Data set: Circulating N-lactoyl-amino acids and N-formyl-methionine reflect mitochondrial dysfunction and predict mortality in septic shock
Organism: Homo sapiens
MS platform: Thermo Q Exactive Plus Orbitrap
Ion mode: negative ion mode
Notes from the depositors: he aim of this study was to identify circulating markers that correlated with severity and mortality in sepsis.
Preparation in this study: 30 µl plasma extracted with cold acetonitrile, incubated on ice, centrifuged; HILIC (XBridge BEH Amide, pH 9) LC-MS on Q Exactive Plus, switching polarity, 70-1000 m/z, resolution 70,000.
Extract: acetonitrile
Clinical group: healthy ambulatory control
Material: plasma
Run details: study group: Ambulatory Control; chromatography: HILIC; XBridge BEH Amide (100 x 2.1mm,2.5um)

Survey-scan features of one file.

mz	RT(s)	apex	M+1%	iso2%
248.973	86	2.2e6	-	-
158.061	87	2.7e7	10	-
197.155	87	8.8e6	13	-
200.174	87	4.4e6	-	-
144.045	87	3.4e6	8	-
297.243	87	2.6e6	20	-
129.056	87	1.9e6	-	-
237.150	87	1.5e6	12	-
295.228	87	1.5e6	20	-
299.259	87	1.4e6	20	-
211.170	87	1.4e6	-	-
185.155	87	1.0e6	12	-
269.212	87	1.0e6	-	-
221.155	87	8.7e5	11	-
173.987	88	1.3e7	5	4
195.139	88	2.4e6	14	-
188.002	88	1.7e6	-	-
293.212	88	8.0e5	18	-
101.061	90	3.9e6	6	-
115.040	90	3.6e6	5	-
159.118	90	2.3e6	14	-
205.123	90	2.2e6	13	-
181.992	90	1.1e6	-	-
171.139	91	1.5e7	11	-
293.176	91	1.2e7	17	2
840.576	91	5.4e6	46	-
137.024	91	4.8e6	8	-
183.139	91	3.5e6	12	-
473.348	91	2.2e6	26	-
864.576	91	1.9e6	49	-
593.479	91	1.7e6	46	-
868.607	91	1.7e6	52	22
193.123	91	1.5e6	15	-
866.591	91	1.4e6	45	-
283.109	91	1.2e6	17	-
573.453	91	1.2e6	38	-
772.529	91	1.1e6	52	-
241.181	91	1.1e6	15	-
271.228	91	1.1e6	17	-
421.223	91	9.4e5	26	-
473.364	91	9.0e5	32	-
595.495	91	7.9e5	48	8
575.469	91	7.9e5	42	-
236.106	91	7.8e5	-	-
748.529	92	4.3e6	43	-
169.123	92	4.0e6	13	-
722.513	92	3.6e6	45	26
157.087	92	3.2e6	8	-
750.544	92	2.9e6	45	12
842.590	92	2.2e6	46	-
746.513	92	2.1e6	51	-
762.508	92	1.7e6	52	-
844.607	92	1.7e6	48	14
445.333	92	1.4e6	31	-
774.544	92	1.2e6	49	-
764.523	92	1.1e6	49	-
239.165	92	8.5e5	15	-
591.463	92	8.5e5	42	-
816.577	93	5.5e6	48	25
766.539	93	1.6e6	47	15
738.508	93	1.2e6	45	-
157.123	94	4.9e6	9	-
109.041	94	1.2e6	-	-
185.118	96	3.6e6	10	-
167.035	96	2.6e6	8	-
215.165	96	1.4e6	12	-
165.092	97	1.2e7	10	-
143.108	97	1.1e7	9	-
187.134	97	3.1e6	10	-
167.108	97	2.7e6	10	-
213.150	97	1.8e6	13	-
148.040	97	1.3e6	10	-
201.150	97	1.1e6	-	-
107.050	97	9.7e5	-	-
325.202	97	9.2e5	21	-
184.017	98	4.2e6	9	31
885.550	98	1.6e6	50	20
498.290	98	1.5e6	25	-
183.103	98	1.3e6	12	-
182.046	98	1.2e6	10	-
211.134	98	8.5e5	13	-
129.056	99	7.1e7	7	1
159.103	99	1.3e6	8	-
582.378	100	7.1e6	31	6
602.347	100	2.2e6	33	-
565.363	100	1.1e6	31	-
578.347	101	1.2e7	30	-
580.363	101	6.4e6	32	-
561.331	101	1.7e6	31	-
563.347	101	9.5e5	31	-
554.347	103	2.7e7	28	6
537.331	103	4.0e6	27	5
500.279	103	1.9e6	27	-
480.309	103	1.5e6	24	5
524.278	103	9.4e5	31	-
478.294	104	9.6e5	26	-
552.331	104	9.2e5	32	-
476.278	105	1.7e6	23	-
146.966	107	1.4e6	-	-
179.058	108	1.2e7	8	-
141.092	110	1.2e6	9	-
141.017	111	2.0e6	-	-
87.009	111	1.9e6	3	-
90.019	111	1.6e6	-	-
222.992	115	1.1e6	7	5
211.084	115	9.6e5	9	-
115.040	116	1.4e7	6	1
149.061	116	1.3e6	11	-
155.002	116	1.1e6	4	3
242.176	119	1.2e6	14	-
227.129	119	1.1e6	14	-
151.040	121	8.5e6	0	1
141.017	121	2.0e6	-	-
80.917	121	1.5e6	-	-
78.919	121	1.3e6	-	-
93.035	122	3.1e6	7	-
142.917	127	1.6e6	-	-
140.919	127	1.6e6	-	-
180.842	128	1.3e6	-	-
178.844	128	1.3e6	-	-
121.030	128	1.2e6	-	-
182.825	128	8.7e5	-	-
80.917	129	1.7e7	-	-
78.919	129	1.5e7	-	-
141.017	130	2.1e6	-	-
140.919	130	1.6e6	2	-
72.993	133	9.2e5	2	-
141.017	135	2.2e6	-	-
582.378	135	2.0e6	30	6
107.050	135	1.7e6	-	-
151.051	135	1.0e6	8	-
578.347	136	3.0e6	31	-
580.363	136	1.6e6	31	-
554.347	140	7.8e6	29	5
101.025	140	2.0e6	5	-
537.331	140	1.3e6	31	6
131.071	141	1.4e6	7	-
267.124	142	2.2e6	16	1
129.019	142	2.1e6	5	1
101.061	142	1.7e6	-	-
174.056	143	1.1e6	-	-
476.278	143	8.7e5	-	-
165.042	152	5.5e6	7	2
87.009	152	9.3e5	-	-
204.067	152	8.2e5	12	-
75.009	153	3.6e6	3	1
90.019	153	3.0e6	-	-
115.040	153	1.6e6	5	-
165.056	155	1.5e6	10	-
172.958	155	1.5e6	-	-
75.009	156	3.7e6	3	1
94.981	156	2.5e6	-	-
116.929	156	1.2e6	-	-
119.017	156	8.0e5	4	-
90.019	157	2.6e7	0	1
448.307	157	5.8e6	28	5
331.177	157	3.6e6	18	2
103.004	157	2.1e6	4	-
232.029	157	1.3e6	10	4
87.009	159	3.0e7	3	1
197.068	159	2.3e6	8	-
90.019	161	2.6e7	0	1
293.055	166	9.4e5	12	33
178.051	175	1.4e7	-	-
90.019	175	1.3e7	-	-
117.056	175	8.5e6	5	1
87.009	176	1.5e7	-	-
141.017	178	2.8e6	-	-
83.025	178	1.0e6	-	-
141.017	185	3.3e6	4	-
85.005	185	1.5e6	2	-
178.051	189	2.0e7	-	-
186.056	190	7.8e5	14	-
135.031	191	7.9e6	6	-
171.008	191	1.0e6	6	42
150.887	191	8.5e5	-	-
152.884	191	8.5e5	-	-
96.922	191	8.1e5	-	-
279.039	193	7.7e7	10	32
191.020	193	1.2e7	6	1
129.019	193	9.9e6	5	1
243.062	193	8.0e6	9	1
94.925	193	4.8e6	-	-
148.028	193	4.6e6	-	-
134.895	193	2.5e6	-	-
238.049	193	1.5e6	9	30
111.020	193	1.4e6	5	-
294.993	193	1.3e6	-	-
177.023	194	9.7e5	10	6
136.892	194	8.4e5	-	-
85.030	194	8.0e5	6	-
178.051	195	4.5e7	10	-
134.061	195	1.4e6	8	-
214.028	195	1.2e6	11	34
112.052	196	2.2e7	5	-
239.093	196	6.2e6	14	1
161.009	196	1.1e6	6	-
101.061	196	1.0e6	-	-
263.064	196	9.9e5	-	-
176.039	196	8.7e5	-	-
